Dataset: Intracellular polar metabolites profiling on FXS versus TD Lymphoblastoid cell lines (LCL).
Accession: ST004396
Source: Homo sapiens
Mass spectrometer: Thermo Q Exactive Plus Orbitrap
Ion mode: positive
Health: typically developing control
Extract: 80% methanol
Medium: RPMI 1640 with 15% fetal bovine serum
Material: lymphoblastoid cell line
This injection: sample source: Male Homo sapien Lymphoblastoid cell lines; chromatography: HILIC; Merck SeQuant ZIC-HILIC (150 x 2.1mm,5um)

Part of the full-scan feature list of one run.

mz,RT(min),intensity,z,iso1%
377.229,10.00,2.4e4,-,-
618.199,10.02,1.8e5,-,-
268.104,10.02,1.3e5,-,-
706.368,10.02,1.3e5,-,-
618.324,10.02,1.1e5,-,-
125.096,10.02,3.0e4,-,-
220.169,10.02,2.0e4,-,-
529.987,10.04,1.4e5,-,-
191.066,10.04,5.0e4,-,-
617.696,10.04,4.3e4,-,-
295.150,10.04,3.6e4,-,-
88.096,10.04,2.6e4,-,-
285.181,10.04,2.0e4,-,-
617.948,10.07,2.2e5,2,43
364.065,10.07,1.2e5,-,-
266.115,10.07,8.1e4,-,-
823.594,10.07,7.8e4,-,-
195.088,10.07,3.4e4,-,-
551.968,10.07,3.4e4,-,-
204.008,10.07,3.0e4,-,-
261.221,10.07,2.3e4,-,-
823.761,10.09,5.4e4,-,-
144.048,10.09,5.2e4,-,-
177.051,10.09,4.7e4,-,-
172.146,10.09,3.0e4,-,-
324.217,10.09,2.8e4,-,-
482.405,10.09,2.7e4,-,-
122.072,10.12,1.8e5,-,-
706.225,10.12,1.4e5,-,-
706.082,10.12,1.2e5,-,-
706.511,10.12,9.0e4,-,-
205.154,10.12,7.0e4,-,-
706.655,10.12,4.3e4,-,-
319.113,10.12,3.2e4,-,-
152.057,10.12,2.9e4,-,-
236.149,10.12,2.5e4,-,-
105.074,10.12,2.3e4,-,-
126.128,10.12,1.9e4,-,-
617.822,10.14,1.9e5,-,-
429.279,10.14,3.0e4,-,-
306.095,10.14,2.5e4,-,-
618.073,10.17,2.8e5,-,-
705.938,10.17,1.6e5,-,-
705.795,10.17,7.0e4,-,-
436.866,10.17,5.2e4,-,-
74.072,10.17,4.4e4,-,-
373.911,10.17,4.3e4,-,-
176.143,10.17,3.4e4,-,-
261.037,10.17,3.4e4,-,-
383.217,10.17,3.3e4,-,-
744.082,10.19,2.0e5,1,24
283.019,10.19,3.5e4,-,-
358.876,10.19,3.3e4,-,-
286.958,10.19,2.2e4,-,-
105.034,10.19,2.0e4,-,-
375.114,10.21,6.6e4,-,-
427.095,10.21,4.3e4,-,-
372.545,10.21,3.1e4,-,-
224.164,10.21,3.0e4,-,-
200.201,10.21,2.8e4,-,-
438.379,10.21,2.7e4,-,-
618.574,10.21,2.6e4,-,-
278.910,10.21,2.1e4,-,-
81.070,10.21,2.0e4,-,-
350.156,10.24,8.0e4,-,-
305.098,10.24,6.1e4,-,-
198.113,10.24,3.4e4,-,-
316.961,10.26,4.0e4,-,-
205.004,10.26,3.2e4,-,-
130.164,10.26,3.2e4,-,-
217.950,10.26,2.9e4,-,-
277.103,10.29,1.7e5,-,-
289.162,10.29,1.3e5,-,-
284.053,10.29,4.5e4,-,-
389.345,10.29,2.6e4,-,-
133.086,10.29,2.3e4,-,-
143.154,10.29,1.9e4,-,-
404.025,10.31,1.1e5,-,-
437.345,10.31,3.2e4,-,-
300.217,10.31,3.0e4,-,-
184.170,10.31,2.5e4,-,-
261.131,10.31,2.5e4,-,-
261.110,10.34,3.6e4,-,-
252.144,10.34,2.7e4,-,-
140.143,10.34,2.3e4,-,-
360.884,10.34,2.2e4,-,-
123.117,10.34,1.9e4,-,-
380.858,10.36,4.8e4,-,-
240.925,10.36,3.9e4,-,-
158.922,10.36,3.6e4,-,-
182.118,10.36,2.8e4,-,-
151.087,10.36,2.7e4,-,-
135.117,10.36,2.7e4,-,-
171.138,10.36,2.6e4,-,-
142.948,10.38,3.5e5,-,-
458.848,10.38,5.3e4,-,-
212.086,10.38,5.1e4,-,-
186.222,10.38,3.2e4,-,-
74.099,10.38,3.2e4,-,-
167.118,10.38,3.0e4,-,-
212.128,10.38,2.6e4,-,-
162.091,10.38,2.5e4,-,-
480.830,10.38,2.4e4,-,-
122.007,10.38,2.2e4,-,-
134.118,10.41,8.3e4,-,-
290.146,10.41,2.9e4,-,-
134.045,10.41,2.9e4,-,-
207.138,10.41,2.6e4,-,-
97.065,10.41,2.5e4,-,-
379.916,10.43,1.0e5,-,-
336.140,10.43,6.1e4,-,-
484.276,10.43,5.1e4,-,-
829.091,10.43,4.5e4,-,-
172.146,10.43,3.6e4,-,-
297.916,10.43,3.4e4,-,-
198.149,10.43,2.7e4,-,-
112.095,10.43,2.4e4,-,-
254.175,10.43,2.2e4,-,-
366.109,10.43,2.1e4,-,-
203.184,10.43,2.1e4,-,-
262.907,10.46,1.6e5,-,-
183.975,10.46,7.2e4,-,-
382.865,10.46,4.0e4,-,-
188.092,10.46,2.4e4,-,-
175.144,10.48,1.8e5,-,-
746.099,10.48,6.6e4,-,-
330.073,10.48,6.2e4,-,-
201.973,10.48,4.9e4,-,-
242.999,10.48,3.4e4,-,-
278.881,10.48,3.0e4,-,-
223.955,10.48,2.7e4,-,-
234.077,10.51,1.4e5,-,-
993.103,10.51,6.0e4,-,-
281.939,10.51,2.9e4,-,-
200.165,10.51,2.5e4,-,-
322.274,10.51,2.0e4,-,-
827.754,10.53,2.4e5,1,77
993.906,10.53,1.3e5,-,-
994.106,10.53,9.4e4,-,-
78.881,10.53,6.9e4,-,-
340.081,10.53,5.4e4,-,-
303.921,10.53,3.1e4,-,-
78.929,10.53,3.1e4,-,-
210.149,10.53,2.6e4,-,-
621.569,10.55,3.6e5,-,-
621.694,10.55,2.8e5,-,-
993.705,10.55,1.7e5,-,-
621.068,10.55,1.3e5,-,-
164.930,10.55,7.4e4,-,-
994.306,10.55,6.7e4,-,-
78.897,10.55,6.7e4,-,-
78.865,10.55,5.6e4,-,-
92.009,10.55,4.1e4,-,-
92.028,10.55,3.9e4,-,-
313.176,10.55,3.2e4,-,-
91.991,10.55,2.9e4,-,-
993.504,10.58,1.9e5,-,-
621.820,10.58,1.2e5,-,-
78.913,10.58,5.3e4,-,-
300.892,10.58,3.3e4,-,-
122.097,10.58,2.9e4,-,-
202.144,10.58,2.3e4,-,-
526.431,10.58,2.1e4,-,-
238.038,10.60,8.8e4,-,-
322.965,10.60,3.7e4,-,-
92.046,10.60,2.3e4,-,-
621.193,10.63,3.1e5,-,-
993.304,10.63,1.2e5,-,-
828.924,10.63,8.6e4,-,-
138.066,10.63,3.6e4,-,-
157.029,10.63,2.6e4,-,-
76.076,10.65,3.2e5,-,-
621.945,10.65,4.8e4,-,-
830.753,10.68,4.9e4,-,-
703.644,10.68,4.8e4,-,-
288.253,10.68,4.1e4,-,-
657.123,10.68,2.8e4,-,-
262.051,10.68,2.7e4,-,-
105.074,10.68,2.6e4,-,-
97.048,10.68,2.6e4,-,-
212.085,10.70,5.8e4,-,-
635.142,10.72,1.9e5,1,31
204.154,10.72,1.1e5,-,-
277.103,10.72,6.7e4,-,-
162.112,10.72,5.7e4,-,-
250.051,10.72,5.2e4,-,-
626.904,10.72,4.1e4,-,-
306.075,10.72,2.1e4,-,-
222.116,10.75,1.0e5,-,-
712.362,10.75,7.7e4,-,-
248.076,10.75,5.2e4,-,-
205.154,10.75,3.8e4,-,-
74.099,10.75,3.0e4,-,-
171.157,10.75,2.1e4,-,-
506.944,10.77,1.2e5,1,30
712.505,10.77,6.9e4,-,-
604.922,10.77,6.7e4,-,-
712.076,10.77,5.4e4,-,-
524.955,10.77,4.9e4,-,-
484.117,10.77,4.6e4,-,-
212.128,10.77,3.2e4,-,-
564.998,10.77,3.2e4,-,-
733.106,10.77,2.9e4,-,-
657.150,10.77,2.7e4,-,-
131.082,10.77,2.6e4,-,-
297.242,10.77,2.4e4,-,-
523.971,10.80,1.4e5,-,-
669.078,10.80,1.0e5,1,46
623.442,10.80,4.5e4,-,-
254.161,10.80,4.3e4,-,-
215.094,10.80,3.7e4,-,-
119.090,10.80,3.5e4,-,-
482.405,10.80,3.0e4,-,-
181.122,10.80,2.7e4,-,-
195.088,10.80,2.5e4,-,-
530.033,10.82,1.1e5,-,-
263.087,10.82,9.2e4,-,-
711.126,10.82,3.6e4,-,-
240.143,10.82,3.1e4,-,-
712.218,10.85,9.3e4,-,-
528.941,10.85,5.5e4,-,-
712.648,10.85,5.0e4,-,-
259.021,10.85,4.4e4,-,-
621.944,10.85,3.3e4,-,-
171.138,10.85,2.7e4,-,-
249.072,10.87,1.3e5,-,-
257.153,10.87,1.2e5,-,-
245.077,10.87,2.9e4,-,-
81.070,10.87,2.4e4,-,-
169.097,10.87,2.3e4,-,-
147.055,10.87,1.9e4,-,-
506.960,10.90,1.6e5,1,14
164.128,10.90,1.4e5,-,-
444.031,10.90,1.4e5,-,-
212.085,10.90,7.2e4,-,-
166.014,10.90,3.2e4,-,-
97.065,10.90,3.0e4,-,-
236.149,10.90,2.8e4,-,-
221.074,10.90,2.4e4,-,-
212.082,10.90,2.3e4,-,-
212.106,10.92,6.7e4,-,-
183.965,10.92,6.7e4,-,-
244.024,10.92,5.7e4,-,-
262.888,10.92,4.5e4,-,-
300.974,10.92,3.4e4,-,-
164.921,10.92,2.9e4,-,-
290.269,10.92,2.3e4,-,-
152.057,10.92,2.2e4,-,-
142.939,10.94,1.2e5,-,-
94.046,10.94,3.6e4,-,-
202.997,10.94,3.3e4,-,-
112.095,10.94,3.2e4,-,-
204.123,10.94,3.0e4,-,-
130.164,10.94,2.9e4,-,-
211.133,10.94,2.7e4,-,-
223.180,10.94,2.6e4,-,-
103.956,10.94,2.2e4,-,-
267.173,10.97,4.9e4,-,-
130.164,10.99,2.9e4,-,-
200.144,10.99,2.5e4,-,-
245.136,11.02,1.9e5,-,-
261.110,11.02,5.6e4,-,-
310.009,11.02,4.5e4,-,-
110.097,11.02,2.5e4,-,-
159.100,11.02,2.3e4,-,-
289.162,11.04,1.2e5,-,-
383.217,11.04,2.9e4,-,-
243.026,11.04,2.7e4,-,-
603.938,11.07,4.1e4,-,-
437.345,11.07,2.9e4,-,-
529.049,11.07,2.9e4,-,-
297.057,11.09,8.0e4,-,-
505.959,11.09,7.4e4,-,-
546.987,11.09,6.3e4,-,-
188.128,11.09,3.7e4,-,-
527.957,11.09,3.2e4,-,-
207.138,11.09,2.1e4,-,-
190.159,11.09,2.0e4,-,-
322.993,11.11,9.8e4,-,-
341.003,11.11,8.1e4,-,-
236.998,11.11,7.3e4,-,-
712.075,11.11,4.0e4,-,-
389.345,11.11,2.7e4,-,-
216.123,11.11,2.5e4,-,-
143.154,11.11,2.2e4,-,-
522.988,11.11,2.0e4,-,-
116.053,11.11,1.9e4,-,-
362.985,11.14,7.2e4,-,-
256.030,11.14,4.1e4,-,-
527.941,11.14,3.2e4,-,-
358.233,11.14,3.1e4,-,-
297.242,11.14,2.5e4,-,-
225.148,11.14,2.4e4,-,-
111.092,11.16,3.4e5,-,-
221.186,11.16,8.2e4,-,-
384.967,11.16,5.9e4,-,-
182.118,11.16,3.0e4,-,-
285.181,11.16,2.8e4,-,-
200.165,11.16,2.5e4,-,-
201.123,11.16,2.1e4,-,-
505.976,11.19,8.1e4,-,-
606.084,11.19,5.8e4,-,-
354.007,11.19,3.9e4,-,-
526.431,11.19,2.7e4,-,-
238.180,11.19,2.6e4,-,-
712.362,11.21,4.6e4,-,-
324.217,11.21,3.4e4,-,-
288.253,11.21,3.4e4,-,-
244.191,11.21,2.6e4,-,-
140.143,11.21,2.4e4,-,-
221.074,11.21,1.9e4,-,-
366.109,11.24,2.1e4,-,-
165.091,11.24,2.0e4,-,-
429.279,11.26,3.0e4,-,-
208.133,11.26,2.7e4,-,-
171.138,11.26,2.7e4,-,-
157.989,11.26,2.1e4,-,-
190.126,11.26,2.1e4,-,-
226.122,11.28,3.1e4,-,-
172.146,11.28,2.9e4,-,-
227.164,11.28,2.5e4,-,-
123.117,11.28,2.4e4,-,-
379.916,11.31,4.4e4,-,-
211.133,11.31,2.8e4,-,-
81.070,11.31,2.7e4,-,-
202.144,11.31,2.7e4,-,-
280.162,11.33,3.4e4,-,-
364.202,11.33,3.3e4,-,-
102.055,11.33,2.4e4,-,-
245.136,11.36,2.3e5,-,-
289.162,11.36,1.6e5,-,-
306.093,11.36,1.0e5,-,-
284.206,11.36,9.7e4,-,-
215.154,11.36,9.1e4,-,-
261.110,11.36,8.0e4,-,-
300.983,11.36,7.6e4,-,-
212.087,11.36,4.2e4,-,-
357.934,11.36,3.7e4,-,-
129.139,11.36,3.4e4,-,-
297.916,11.36,3.0e4,-,-
159.116,11.36,2.4e4,-,-
184.170,11.36,2.4e4,-,-
164.115,11.36,2.3e4,-,-
199.170,11.36,2.0e4,-,-
260.011,11.36,1.9e4,-,-
115.087,11.38,2.0e5,-,-
183.975,11.38,7.1e4,-,-
351.151,11.38,4.2e4,-,-
281.939,11.38,3.3e4,-,-
176.143,11.38,2.8e4,-,-
300.892,11.38,2.7e4,-,-
236.149,11.38,2.4e4,-,-
152.082,11.38,2.3e4,-,-
91.051,11.38,2.3e4,-,-
178.086,11.38,2.1e4,-,-
155.082,11.38,2.0e4,-,-
286.958,11.41,2.7e4,-,-
221.017,11.41,2.5e4,-,-
445.161,11.41,2.2e4,-,-
241.184,11.43,3.2e4,-,-
204.008,11.43,2.5e4,-,-
116.053,11.43,2.4e4,-,-
112.040,11.43,2.3e4,-,-
187.108,11.43,2.2e4,-,-
210.149,11.45,2.7e4,-,-
188.092,11.45,2.2e4,-,-
135.081,11.45,2.0e4,-,-
197.129,11.45,1.9e4,-,-
139.075,11.48,3.0e4,-,-
103.956,11.48,2.6e4,-,-
146.092,11.48,2.4e4,-,-
344.185,11.50,4.6e4,-,-
141.102,11.50,3.6e4,-,-
284.961,11.50,2.9e4,-,-
214.647,11.50,2.8e4,-,-
290.269,11.50,2.7e4,-,-
270.148,11.50,2.5e4,-,-
309.227,11.50,2.4e4,-,-
166.098,11.50,2.3e4,-,-
330.073,11.53,4.9e4,-,-
246.243,11.53,3.0e4,-,-
158.922,11.53,2.2e4,-,-
424.102,11.55,9.4e4,-,-
205.004,11.55,3.3e4,-,-
157.029,11.58,3.2e4,-,-
214.144,11.58,2.6e4,-,-
168.066,11.58,2.6e4,-,-
165.102,11.58,2.1e4,-,-
369.249,11.60,2.0e5,1,26
185.128,11.60,9.3e4,2,30
177.087,11.60,6.0e4,-,-
171.157,11.60,2.3e4,-,-
225.185,11.60,2.3e4,-,-
105.074,11.60,2.3e4,-,-
133.061,11.60,1.9e4,-,-
482.405,11.62,2.4e4,-,-
358.233,11.62,2.3e4,-,-
169.097,11.62,2.0e4,-,-
438.379,11.65,2.2e4,-,-
238.180,11.65,2.0e4,-,-
